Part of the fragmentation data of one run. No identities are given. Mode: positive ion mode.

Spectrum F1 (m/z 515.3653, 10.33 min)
mz,intensity
87.9746,45
135.0052,49
172.9759,49
226.9396,43
260.2266,49
285.2718,43
289.0548,47
318.9916,40
320.8076,53
349.1850,62
357.0197,57
368.9878,51
445.1652,51
471.1042,55
475.0620,47
512.4812,66
513.2753,51
513.3881,100
513.4396,53
513.5063,38

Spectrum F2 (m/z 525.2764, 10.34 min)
mz,intensity
103.0215,20
131.0717,30
170.9658,17
190.9001,19
221.1891,19
226.9461,19
247.0110,17
255.1431,15
256.2916,30
259.1335,25
290.9698,19
318.9910,17
335.0271,23
357.2126,21
357.2587,15
375.1572,17
414.9673,17
436.0816,29
446.9776,24
468.0146,28
514.5172,22
515.5213,16
519.4493,16
522.6002,100
523.2674,19
523.4058,19
523.4939,20
523.6072,17

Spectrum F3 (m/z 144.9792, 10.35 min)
mz,intensity
121.9647,100
131.9612,27
144.9814,26

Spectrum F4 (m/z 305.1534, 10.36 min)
mz,intensity
90.9747,19
91.0545,56
104.0072,100
147.0156,52
155.9678,24
158.9595,35
168.0386,35
170.0304,70
190.0264,58
201.1532,21
212.2379,69
236.9944,23
249.1244,24
303.1329,47

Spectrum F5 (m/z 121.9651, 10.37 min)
mz,intensity
121.0790,10
121.9655,100
122.0691,11
122.0932,25

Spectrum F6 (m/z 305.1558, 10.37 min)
mz,intensity
87.9029,3
91.0537,7
104.0016,4
123.0550,3
142.9061,3
148.0025,3
151.0107,3
155.9716,6
159.0325,3
168.0365,12
169.0017,3
185.1555,4
190.0196,3
204.0806,3
212.2393,19
258.0086,3
262.0836,6
303.0855,3
303.1537,9
305.1567,100

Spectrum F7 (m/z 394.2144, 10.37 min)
mz,intensity
87.9759,14
90.9777,64
158.9640,58
168.0386,23
228.9617,13
247.0507,17
256.9959,15
269.0071,24
285.3137,12
304.2640,17
320.1291,20
349.2839,15
361.1106,15
378.3357,15
392.0750,12
392.2125,13
394.2162,100

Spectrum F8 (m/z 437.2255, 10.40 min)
mz,intensity
98.9837,100
116.9935,6
162.9939,6
230.9795,4
233.0312,9
354.9741,4

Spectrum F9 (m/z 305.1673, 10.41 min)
mz,intensity
80.9470,47
91.0529,48
104.0047,19
113.0623,20
137.0163,16
161.0163,17
167.0396,17
167.0776,17
168.0347,81
169.0358,51
170.0211,51
170.0714,19
171.0303,42
181.9541,13
186.0541,27
190.0180,100
215.0091,21
236.9908,22
255.1166,21
258.0015,19
259.9796,23
262.9989,18
303.1462,52
303.1802,21

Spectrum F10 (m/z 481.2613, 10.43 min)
mz,intensity
124.9320,5
156.0712,5
202.1579,4
311.1403,14
479.2545,9
479.3234,95
481.2589,100

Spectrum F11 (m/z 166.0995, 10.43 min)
mz,intensity
83.0621,5
84.0464,4
124.0595,5
124.0861,81
125.0694,4
125.0863,4
126.0789,7
134.9620,5
145.9019,8
149.0752,6
166.0970,100

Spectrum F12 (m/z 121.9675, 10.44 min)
mz,intensity
105.0698,9
121.9649,100

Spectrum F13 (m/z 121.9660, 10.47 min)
mz,intensity
121.0772,5
121.9660,100
122.0722,17
122.0935,5

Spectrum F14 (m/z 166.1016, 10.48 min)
mz,intensity
81.0404,5
83.0568,6
84.0440,16
124.0870,100
125.0678,6
125.0843,6
126.0868,5
148.0857,18
151.1085,6

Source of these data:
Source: Homo sapiens
Instrument: maXis
Study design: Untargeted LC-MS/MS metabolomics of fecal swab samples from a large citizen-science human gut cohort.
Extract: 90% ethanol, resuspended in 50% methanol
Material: feces
Clinical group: unhealthy (not otherwise specified)
Title: AmericanGut3K dataset
